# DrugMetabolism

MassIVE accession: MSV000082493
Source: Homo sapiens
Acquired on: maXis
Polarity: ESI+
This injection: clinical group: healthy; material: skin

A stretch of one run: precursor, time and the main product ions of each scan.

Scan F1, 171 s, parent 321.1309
1. 85.0589  2
2. 105.0302  3
3. 123.0379  3
4. 137.0913  3
5. 139.0697  3
6. 152.0416  3
7. 155.1046  3
8. 205.1182  4
9. 216.1232  3
10. 220.1659  2
11. 221.1114  3
12. 227.1390  3
13. 228.9845  3
14. 231.1105  4
15. 237.1079  3
16. 238.0944  2
17. 243.1786  3
18. 246.9824  3
19. 249.1052  3
20. 253.1341  2
21. 254.9937  4
22. 261.1579  5
23. 263.0638  2
24. 275.0279  3
25. 283.0736  3
26. 283.2019  2
27. 284.0675  4
28. 286.1283  3
29. 298.0774  4
30. 300.1079  3
31. 303.1565  3
32. 305.1751  5
33. 306.1500  2
34. 319.1469  19
35. 319.1952  2
36. 321.1309  100

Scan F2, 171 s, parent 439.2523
1. 87.0387  15
2. 89.0557  84
3. 102.0633  10
4. 107.0654  17
5. 124.0766  22
6. 131.0654  11
7. 133.0828  100
8. 144.0760  50
9. 146.0862  10
10. 155.0971  17
11. 166.0891  84
12. 177.1111  65
13. 188.1013  66
14. 199.1279  13
15. 207.0684  8
16. 210.1139  45
17. 221.1413  19
18. 232.1296  8
19. 232.1614  10
20. 251.1216  10
21. 276.1508  14
22. 283.0262  10
23. 317.3278  10
24. 329.1732  9
25. 390.8170  9
26. 421.2467  10
27. 437.2467  83
28. 439.2569  37

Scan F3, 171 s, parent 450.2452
1. 89.0536  2
2. 124.0741  1
3. 133.0848  2
4. 163.0761  2
5. 166.0917  2
6. 177.1177  2
7. 178.1211  1
8. 188.0987  3
9. 199.1197  1
10. 210.1220  2
11. 219.1402  1
12. 237.0854  1
13. 258.0989  1
14. 271.0463  2
15. 293.1667  1
16. 301.1808  1
17. 307.1212  1
18. 312.0337  1
19. 323.1613  1
20. 327.1100  1
21. 329.0917  2
22. 331.1714  1
23. 335.0995  1
24. 349.1691  1
25. 358.1297  1
26. 362.6706  1
27. 371.2272  1
28. 417.2343  1
29. 433.2616  1
30. 439.2564  2
31. 439.7446  2
32. 447.2330  6
33. 447.7438  4
34. 448.2228  4
35. 450.2448  100

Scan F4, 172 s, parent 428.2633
1. 80.0475  22
2. 87.0395  16
3. 89.0542  70
4. 99.0401  15
5. 102.0657  16
6. 111.0678  12
7. 117.0844  8
8. 124.0765  16
9. 130.1188  10
10. 133.0829  100
11. 151.0875  9
12. 155.0958  40
13. 164.0988  11
14. 166.0866  13
15. 168.0998  19
16. 169.0906  12
17. 177.0844  9
18. 177.1120  54
19. 193.1570  10
20. 199.1209  38
21. 213.1550  8
22. 216.1326  13
23. 221.1390  31
24. 221.1962  9
25. 243.1547  8
26. 253.1690  10
27. 261.1110  10
28. 267.1820  9
29. 299.0960  8
30. 305.1292  9
31. 323.0211  9
32. 369.0435  9
33. 375.1077  12
34. 377.2136  10
35. 425.7016  10
36. 426.1883  23

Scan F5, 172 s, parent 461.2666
1. 80.0484  12
2. 87.0395  18
3. 89.0544  94
4. 117.0883  14
5. 124.0792  9
6. 133.0829  100
7. 134.0840  9
8. 144.0741  78
9. 155.0954  22
10. 165.1367  7
11. 166.0882  71
12. 177.1098  88
13. 188.1027  69
14. 199.1007  8
15. 199.1232  30
16. 210.1142  36
17. 221.1388  23
18. 232.0625  9
19. 232.1266  30
20. 239.1488  8
21. 243.1513  15
22. 254.0754  7
23. 254.1412  12
24. 265.1383  10
25. 276.1543  9
26. 283.1812  13
27. 305.1615  13
28. 311.2036  7
29. 349.1822  7
30. 406.2401  11
31. 419.2223  11
32. 428.7667  8
33. 459.2238  9

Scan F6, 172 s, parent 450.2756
1. 80.0483  12
2. 87.0378  5
3. 89.0536  33
4. 90.0595  10
5. 102.0628  22
6. 109.0576  5
7. 111.0661  9
8. 131.0690  7
9. 133.0564  7
10. 133.0842  100
11. 137.0960  4
12. 142.0932  4
13. 146.0907  10
14. 155.0985  29
15. 164.1008  6
16. 177.1114  37
17. 178.1167  6
18. 199.1252  8
19. 199.1525  5
20. 221.1372  20
21. 226.1547  4
22. 243.1483  7
23. 265.1441  5
24. 278.1795  4
25. 293.0565  6
26. 357.0843  5
27. 407.1791  5
28. 409.1977  5
29. 420.8679  4
30. 427.5027  4
31. 430.1782  5
32. 448.2650  5

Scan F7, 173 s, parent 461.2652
1. 87.0383  8
2. 89.0545  80
3. 90.0607  12
4. 99.1104  8
5. 131.0679  10
6. 133.0807  100
7. 144.0746  74
8. 157.0818  9
9. 166.0858  50
10. 177.1108  52
11. 181.0468  9
12. 188.1019  51
13. 210.1145  40
14. 232.1296  20
15. 233.0768  17
16. 243.1606  9
17. 245.0842  8
18. 245.1622  9
19. 249.1454  12
20. 254.1422  20
21. 267.1104  8
22. 287.1247  9
23. 290.1144  9
24. 292.1850  10
25. 318.0999  8
26. 331.1158  14
27. 399.0058  8
28. 405.0497  9
29. 405.2812  8
30. 458.7855  8
31. 459.2398  19
32. 461.2612  15

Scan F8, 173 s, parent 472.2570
1. 89.0541  11
2. 124.0798  4
3. 133.0827  18
4. 134.0894  2
5. 146.0938  6
6. 155.0992  5
7. 176.1021  2
8. 177.1082  10
9. 178.1102  2
10. 188.1001  2
11. 219.0488  2
12. 221.1364  5
13. 254.1378  3
14. 261.1115  4
15. 265.1392  6
16. 269.1768  2
17. 276.1574  3
18. 301.0606  2
19. 309.1904  3
20. 328.2047  2
21. 335.1537  2
22. 343.1968  2
23. 359.1016  2
24. 372.1089  2
25. 384.0217  2
26. 392.1005  2
27. 419.2420  2
28. 425.6534  2
29. 441.2216  2
30. 454.2485  2
31. 466.5474  2
32. 469.2475  9
33. 469.7513  6
34. 470.1924  2
35. 470.2552  9
36. 472.2558  100

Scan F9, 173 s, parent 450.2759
1. 80.0493  11
2. 87.0374  15
3. 89.0557  50
4. 90.0566  8
5. 100.0461  8
6. 124.0765  16
7. 125.0729  9
8. 133.0835  100
9. 144.0676  9
10. 155.0935  14
11. 168.0589  8
12. 177.1093  63
13. 189.0857  11
14. 191.0727  12
15. 193.0842  9
16. 197.1224  10
17. 201.1271  9
18. 208.1010  8
19. 240.0967  10
20. 243.1476  9
21. 249.1071  9
22. 261.0285  8
23. 265.1688  12
24. 293.1399  8
25. 299.1258  9
26. 301.1029  10
27. 317.2498  9
28. 341.2240  8
29. 351.6589  10
30. 372.6562  8
31. 409.1540  10
32. 434.1095  9
33. 435.2038  9
34. 435.8675  11
35. 447.7365  16
36. 448.2430  16

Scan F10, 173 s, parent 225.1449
1. 90.9429  8
2. 95.0413  5
3. 99.0444  7
4. 135.1182  10
5. 137.0930  18
6. 145.1062  10
7. 149.0904  15
8. 151.1116  9
9. 152.0461  9
10. 181.1285  8
11. 182.9432  8
12. 182.9930  5
13. 183.9182  5
14. 184.0539  9
15. 189.1266  6
16. 194.0883  7
17. 195.0619  7
18. 201.0720  9
19. 201.9973  6
20. 207.1389  33
21. 208.1400  10
22. 225.1439  100

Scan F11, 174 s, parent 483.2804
1. 89.0549  100
2. 133.0812  70
3. 134.0843  8
4. 143.0701  7
5. 144.0736  56
6. 146.0912  8
7. 166.0882  58
8. 175.0868  6
9. 177.1114  38
10. 188.1016  74
11. 191.0008  5
12. 197.0102  6
13. 199.1209  11
14. 210.1176  35
15. 213.0102  5
16. 221.1354  17
17. 222.1417  6
18. 232.1278  20
19. 249.1090  6
20. 254.1403  20
21. 265.1589  7
22. 276.1569  9
23. 283.1675  10
24. 295.1038  8
25. 407.0663  5
26. 472.2884  5
27. 480.2071  7
28. 480.2466  20
29. 481.2063  9
30. 481.2695  27

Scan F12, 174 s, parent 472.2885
1. 80.0473  8
2. 89.0548  64
3. 102.0612  6
4. 111.0709  10
5. 124.0762  16
6. 133.0816  100
7. 134.0887  12
8. 134.9970  4
9. 135.0808  4
10. 141.0928  4
11. 144.0739  7
12. 146.0913  9
13. 155.0971  33
14. 163.1200  5
15. 164.1015  5
16. 168.1031  8
17. 177.1108  57
18. 199.1255  10
19. 221.1385  14
20. 223.1699  6
21. 230.1525  4
22. 232.1020  5
23. 233.0781  14
24. 239.1400  5
25. 243.1553  6
26. 261.1064  7
27. 265.1674  5
28. 287.0175  7
29. 289.0887  4
30. 385.1467  4
31. 393.1491  5
32. 404.0858  6
33. 451.2210  4
34. 469.2093  14
35. 469.2507  9
36. 470.2616  4

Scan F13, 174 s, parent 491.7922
1. 89.0537  98
2. 133.0812  66
3. 144.0762  79
4. 146.0963  25
5. 155.0946  20
6. 166.0873  100
7. 177.1110  46
8. 188.1030  34
9. 189.1107  26
10. 210.1205  36
11. 218.1055  39
12. 221.1382  25
13. 223.0937  18
14. 232.1334  27
15. 234.0902  23
16. 242.0236  20
17. 253.1442  18
18. 254.1493  19
19. 265.1384  18
20. 270.2516  22
21. 277.1653  18
22. 281.1308  29
23. 291.1211  25
24. 321.1648  19
25. 338.0510  19
26. 372.1272  18
27. 378.8591  19
28. 397.2426  25
29. 439.7541  25
30. 461.5556  22
31. 483.2804  50
32. 484.2938  22
33. 489.2473  32
34. 489.9408  17

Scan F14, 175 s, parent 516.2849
1. 89.0567  2
2. 133.0843  4
3. 137.0933  3
4. 144.0739  2
5. 161.1303  1
6. 166.0885  2
7. 175.1004  1
8. 176.0757  1
9. 177.1139  4
10. 188.1016  2
11. 191.1388  4
12. 210.1149  5
13. 211.1645  2
14. 232.1299  1
15. 233.0779  1
16. 254.1414  3
17. 305.1917  1
18. 307.0996  1
19. 309.1689  1
20. 342.2106  1
21. 350.1101  1
22. 356.1534  1
23. 425.1991  1
24. 472.1125  1
25. 473.2110  1
26. 487.5500  1
27. 505.2891  3
28. 505.7947  3
29. 513.2750  8
30. 513.7797  7
31. 514.2086  1
32. 514.2753  2
33. 514.3165  2
34. 516.2836  100

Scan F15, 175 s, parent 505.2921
1. 89.0540  100
2. 124.0790  10
3. 133.0426  9
4. 133.0824  94
5. 144.0733  90
6. 163.0722  11
7. 166.0867  78
8. 175.0907  9
9. 177.1112  66
10. 188.1010  73
11. 189.1028  12
12. 191.0687  10
13. 210.1158  39
14. 221.1356  16
15. 222.1440  9
16. 232.1294  38
17. 267.1599  9
18. 276.1561  24
19. 283.1758  12
20. 293.1330  12
21. 295.1474  10
22. 298.1707  10
23. 326.2329  8
24. 331.1713  15
25. 337.1033  16
26. 349.1830  12
27. 353.2141  9
28. 502.2595  24
29. 502.7513  9
30. 503.2706  14

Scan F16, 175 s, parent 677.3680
1. 81.0248  7
2. 87.0390  9
3. 89.0544  10
4. 133.0795  20
5. 155.0645  10
6. 174.1177  6
7. 189.1043  7
8. 209.1179  8
9. 263.0133  7
10. 278.1080  7
11. 301.1803  6
12. 325.1410  8
13. 337.1047  30
14. 337.1993  11
15. 338.1081  12
16. 365.1361  95
17. 365.1881  7
18. 366.1377  26
19. 367.2168  7
20. 411.1010  6
21. 417.1548  7
22. 463.0075  7
23. 465.2522  11
24. 473.7650  7
25. 474.1587  7
26. 476.5702  7
27. 569.3157  8
28. 600.2689  7
29. 637.0272  9
30. 640.1012  8
31. 666.3772  15
32. 667.3782  11
33. 674.8555  19
34. 675.3600  12
35. 675.3940  15
36. 677.3627  100

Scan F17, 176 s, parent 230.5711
1. 105.0289  100
2. 106.0337  6
3. 145.0127  4
4. 149.0570  21
5. 150.0612  12
6. 160.9864  10
7. 163.0262  13
8. 179.0005  21
9. 181.0366  24
10. 197.0108  31
11. 207.0538  17
12. 215.0229  34
13. 225.0627  12

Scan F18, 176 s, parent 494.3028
1. 89.0553  30
2. 102.0631  6
3. 133.0827  42
4. 149.0571  12
5. 155.1036  8
6. 177.1102  13
7. 197.0056  6
8. 199.1209  9
9. 215.0263  11
10. 230.0698  9
11. 233.0788  15
12. 243.1535  10
13. 265.0311  6
14. 265.1374  5
15. 265.1614  7
16. 267.0549  34
17. 281.1305  9
18. 283.0822  9
19. 283.1522  11
20. 285.0659  31
21. 285.1096  5
22. 286.1012  6
23. 301.0967  40
24. 302.0968  7
25. 303.0309  100
26. 304.0337  5
27. 305.0311  14
28. 319.1042  17
29. 356.0937  6
30. 372.1658  5
31. 390.6593  6
32. 439.7463  5
33. 452.2361  5
34. 459.1297  31
35. 460.1079  6
36. 460.1317  6

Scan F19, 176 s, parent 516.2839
1. 80.0503  5
2. 87.0396  4
3. 89.0548  20
4. 102.0630  8
5. 111.0700  4
6. 119.0831  4
7. 131.0662  4
8. 133.0827  34
9. 134.0858  4
10. 135.1148  7
11. 146.0926  8
12. 155.0977  12
13. 163.0591  4
14. 177.1093  30
15. 188.1073  5
16. 191.1364  6
17. 193.1538  6
18. 199.1212  9
19. 211.1658  18
20. 230.0675  3
21. 233.0809  15
22. 234.0794  5
23. 243.1569  5
24. 265.0126  3
25. 265.1662  6
26. 283.0198  4
27. 302.9918  4
28. 303.9958  4
29. 305.1347  9
30. 307.1103  5
31. 307.1551  7
32. 307.1855  6
33. 309.1761  6
34. 505.7881  5
35. 513.2686  22
36. 516.2834  100

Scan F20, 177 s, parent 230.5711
1. 105.0293  100
2. 106.0326  11
3. 149.0569  22
4. 150.0605  14
5. 160.9891  8
6. 163.0270  15
7. 178.9974  16
8. 181.0376  8
9. 197.0114  27
10. 207.0506  15
11. 215.0206  40
12. 225.0649  16

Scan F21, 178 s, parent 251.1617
1. 83.0430  3
2. 141.0866  3
3. 145.1201  5
4. 147.0440  5
5. 150.0969  4
6. 164.9268  3
7. 174.0786  3
8. 174.0990  4
9. 179.0125  4
10. 190.1583  4
11. 191.1053  4
12. 197.0978  6
13. 208.1493  7
14. 225.0894  3
15. 229.0736  3
16. 232.0964  3
17. 232.1730  3
18. 233.1828  4
19. 235.1231  3
20. 248.0842  3
21. 248.9759  3
22. 249.0800  3
23. 251.1616  100

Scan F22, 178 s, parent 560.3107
1. 87.0409  4
2. 89.0550  28
3. 90.0576  4
4. 102.0634  6
5. 111.0672  3
6. 124.0553  3
7. 124.0778  10
8. 133.0833  40
9. 146.0913  3
10. 155.0970  9
11. 159.0974  3
12. 168.1057  5
13. 175.0942  4
14. 177.1103  32
15. 178.1074  4
16. 199.1246  18
17. 210.1125  3
18. 221.1375  16
19. 232.1271  5
20. 233.0769  5
21. 243.1504  6
22. 251.1573  3
23. 265.1716  5
24. 284.1494  3
25. 309.2056  3
26. 335.1873  3
27. 337.0978  5
28. 347.1512  3
29. 349.1656  3
30. 351.1771  10
31. 549.3157  3
32. 549.8180  3
33. 557.2943  11
34. 557.7990  3
35. 558.3019  5
36. 560.3110  100

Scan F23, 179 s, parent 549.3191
1. 233.0776  13
2. 337.1057  100
3. 338.1057  24

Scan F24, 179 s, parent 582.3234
1. 87.0404  3
2. 89.0530  13
3. 102.0632  4
4. 120.0795  2
5. 124.0782  8
6. 133.0842  23
7. 149.0558  2
8. 155.0974  7
9. 166.0880  7
10. 175.0934  3
11. 177.1092  9
12. 181.0516  3
13. 188.1042  3
14. 199.1230  14
15. 221.1393  3
16. 243.1511  4
17. 267.1581  4
18. 268.1541  3
19. 270.1148  2
20. 276.1567  3
21. 295.1555  3
22. 309.1927  3
23. 333.1568  2
24. 337.1060  5
25. 338.1084  2
26. 354.1563  2
27. 370.1524  2
28. 395.2154  2
29. 407.1638  2
30. 571.8285  2
31. 579.2200  2
32. 579.3104  4
33. 579.8427  9
34. 580.2739  3
35. 580.3428  4
36. 582.3240  100

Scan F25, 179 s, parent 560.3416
1. 80.0470  15
2. 87.0374  17
3. 89.0550  31
4. 124.0782  28
5. 131.0580  10
6. 133.0835  62
7. 137.0621  8
8. 144.0740  9
9. 155.0965  28
10. 164.1046  10
11. 177.1110  83
12. 184.1092  8
13. 198.1206  13
14. 199.1250  37
15. 221.1388  32
16. 233.0761  9
17. 234.1438  9
18. 239.1492  8
19. 243.1544  13
20. 247.0454  8
21. 247.1350  14
22. 265.1729  10
23. 305.1417  10
24. 337.1013  100
25. 338.1255  10
26. 345.1943  10
27. 349.1413  9
28. 351.1373  12
29. 351.1761  25
30. 352.1455  8
31. 363.1518  8
32. 365.0227  9
33. 370.1399  8
34. 557.2573  27
35. 558.2766  13
36. 558.3538  12

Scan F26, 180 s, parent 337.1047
1. 181.0502  1
2. 195.1220  1
3. 219.0164  1
4. 224.1060  1
5. 277.1027  1
6. 335.1086  1
7. 335.1820  22
8. 337.1054  100

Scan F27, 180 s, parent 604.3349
1. 89.0541  5
2. 133.0829  4
3. 144.0751  4
4. 145.0763  2
5. 149.0619  2
6. 166.0943  4
7. 175.0952  2
8. 177.1094  5
9. 188.1002  2
10. 210.1210  3
11. 232.1346  2
12. 234.1125  1
13. 254.1412  2
14. 258.0435  2
15. 293.1374  2
16. 295.0618  2
17. 301.1137  2
18. 307.1575  2
19. 331.0562  2
20. 335.1807  2
21. 338.1042  2
22. 351.1755  2
23. 365.1341  4
24. 409.0529  2
25. 422.2537  2
26. 432.5183  2
27. 520.9786  2
28. 553.7628  2
29. 593.3461  5
30. 593.8552  2
31. 594.9991  2
32. 601.3304  8
33. 601.8494  7
34. 602.2752  2
35. 602.3364  9
36. 604.3343  100

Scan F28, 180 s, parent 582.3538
1. 81.0271  8
2. 89.0545  54
3. 102.0646  7
4. 117.0889  10
5. 124.0634  9
6. 124.0787  8
7. 133.0594  6
8. 133.0822  100
9. 142.0914  10
10. 144.0730  6
11. 146.0915  17
12. 155.0975  36
13. 175.0970  11
14. 177.1088  28
15. 178.1069  11
16. 188.1129  12
17. 199.1272  29
18. 208.1322  7
19. 211.0540  7
20. 221.1357  25
21. 243.1521  25
22. 265.1679  9
23. 267.1552  34
24. 305.1216  7
25. 318.1451  6
26. 337.1073  43
27. 338.1056  16
28. 351.1944  7
29. 365.1277  7
30. 397.2324  10
31. 406.0811  7
32. 431.7417  7
33. 579.2850  9
34. 579.3449  10
35. 580.2778  11
36. 580.3467  14

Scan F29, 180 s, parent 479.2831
1. 125.1029  2
2. 166.0583  2
3. 212.0987  2
4. 216.1540  2
5. 233.0759  3
6. 234.0801  2
7. 241.0769  3
8. 267.1522  2
9. 270.0428  2
10. 274.0737  2
11. 277.1059  2
12. 278.1829  2
13. 279.1306  3
14. 287.1045  2
15. 293.1984  2
16. 297.1596  2
17. 305.1116  2
18. 313.0977  2
19. 320.0876  2
20. 359.1705  2
21. 361.1568  2
22. 362.1982  2
23. 364.1113  3
24. 367.1052  2
25. 367.2038  3
26. 378.1315  2
27. 397.1236  2
28. 407.0511  2
29. 436.1607  2
30. 447.2554  2
31. 459.2722  2
32. 476.0477  2
33. 477.2241  3
34. 477.2656  3
35. 477.7546  3
36. 479.2802  100

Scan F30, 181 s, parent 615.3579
1. 89.0549  68
2. 133.0833  86
3. 144.0723  86
4. 151.0754  17
5. 166.0896  98
6. 168.1048  16
7. 177.1096  100
8. 188.1019  79
9. 193.1218  18
10. 210.1135  71
11. 214.1393  16
12. 221.1346  24
13. 232.1275  41
14. 276.1542  39
15. 277.1030  21
16. 287.1451  19
17. 307.1790  19
18. 308.2022  18
19. 320.1887  20
20. 324.1140  17
21. 333.1618  22
22. 337.1028  20
23. 338.1188  17
24. 397.2430  19
25. 400.2073  20
26. 417.1563  16
27. 437.2222  18
28. 488.8085  16
29. 508.3000  20
30. 540.0062  34
31. 611.8230  34
32. 612.3234  35
33. 612.3632  28
34. 613.2240  23
35. 613.3326  44
36. 615.3636  27
